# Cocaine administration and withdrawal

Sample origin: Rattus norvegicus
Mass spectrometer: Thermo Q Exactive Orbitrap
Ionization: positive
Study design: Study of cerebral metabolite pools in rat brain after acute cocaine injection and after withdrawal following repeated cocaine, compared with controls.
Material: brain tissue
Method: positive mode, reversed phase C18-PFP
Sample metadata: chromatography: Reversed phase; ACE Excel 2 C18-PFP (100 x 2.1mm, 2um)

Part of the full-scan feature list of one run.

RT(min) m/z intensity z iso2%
3.88 972.3 5.1e4 - -
3.89 148.1 3.5e4 - -
3.90 972.7 8.6e4 1 -
3.90 502.9 7.6e4 - -
3.90 865.0 5.2e4 - -
3.90 504.2 3.4e4 - -
3.90 95.3 9.7e4 - -
3.90 146.3 8.3e4 - -
3.90 976.4 7.3e4 1 -
3.90 224.1 5.5e4 - -
3.90 810.8 3.7e4 - -
3.90 847.1 3.6e4 - -
3.90 968.3 3.6e4 1 -
3.90 835.0 3.1e4 - -
3.90 842.5 2.9e4 - -
3.90 795.1 2.8e4 - -
3.90 284.1 2.6e4 - -
3.91 306.2 9.8e4 - -
3.91 975.4 6.8e4 - -
3.91 177.1 5.4e4 - -
3.91 977.1 5.2e4 - -
3.91 672.6 4.4e4 - -
3.91 642.1 4.3e4 1 -
3.91 891.8 3.8e4 - -
3.91 983.7 3.6e4 1 -
3.91 814.1 3.5e4 - -
3.91 855.3 3.2e4 - -
3.91 998.8 3.0e4 - -
3.91 815.4 3.0e4 - -
3.91 856.3 3.0e4 - -
3.91 988.3 2.6e4 - -
3.92 159.2 6.1e4 - -
3.92 802.3 4.5e4 - -
3.92 905.3 4.3e4 - -
3.92 293.1 4.1e4 - -
3.92 996.1 3.9e4 1 -
3.92 694.6 3.8e4 - -
3.92 980.5 3.6e4 - -
3.92 795.6 3.5e4 1 -
3.92 978.6 3.5e4 1 -
3.92 641.8 3.5e4 1 -
3.92 800.5 3.1e4 - -
3.92 963.5 3.0e4 1 -
3.92 154.3 2.7e4 - -
3.93 904.8 1.0e5 - -
3.93 294.2 6.3e4 1 21
3.93 293.0 4.4e4 - -
3.93 790.0 4.0e4 - -
3.93 86.6 3.3e4 - -
3.93 899.5 3.1e4 - -
3.93 274.2 2.9e4 - -
3.93 853.7 2.6e4 - -
3.93 317.2 5.8e4 - -
3.93 526.3 3.8e4 1 -
3.93 901.1 3.2e4 - -
3.93 840.6 3.1e4 - -
3.93 816.7 2.9e4 - -
3.93 813.6 2.8e4 - -
3.93 833.3 2.7e4 - -
3.94 821.1 7.3e4 - -
3.94 822.2 7.1e4 1 -
3.94 817.4 3.7e4 - -
3.94 843.7 3.6e4 - -
3.94 857.1 3.6e4 - -
3.94 221.1 3.5e4 - -
3.94 843.0 3.3e4 - -
3.94 517.0 3.0e4 - -
3.94 943.6 2.9e4 - -
3.94 307.2 2.9e4 - -
3.94 469.1 2.8e4 - -
3.94 982.2 2.7e4 - -
3.94 825.1 2.6e4 - -
3.95 835.8 1.0e5 1 -
3.95 841.6 9.9e4 - -
3.95 534.0 7.9e4 - -
3.95 525.0 7.5e4 - -
3.95 203.1 5.9e4 - -
3.95 516.4 5.1e4 - -
3.95 536.0 3.6e4 - -
3.95 305.2 3.4e4 - -
3.95 225.1 3.1e4 - -
3.95 853.3 3.1e4 - -
3.95 904.1 3.0e4 - -
3.95 819.4 3.0e4 - -
3.95 885.6 2.9e4 - -
3.95 219.1 2.8e4 - -
3.95 771.1 3.1e4 - -
3.95 830.2 3.0e4 - -
3.95 849.4 3.0e4 - -
3.95 797.5 2.8e4 - -
3.96 101.2 3.2e4 - -
3.97 242.0 5.2e4 - -
3.97 716.5 3.2e4 - -
3.97 901.7 2.6e4 - -
3.97 548.3 5.1e4 - -
3.97 374.3 2.9e4 - -
3.97 925.4 2.9e4 - -
3.98 538.3 4.8e4 - -
3.98 483.8 2.9e4 1 -
3.98 299.3 2.9e4 - -
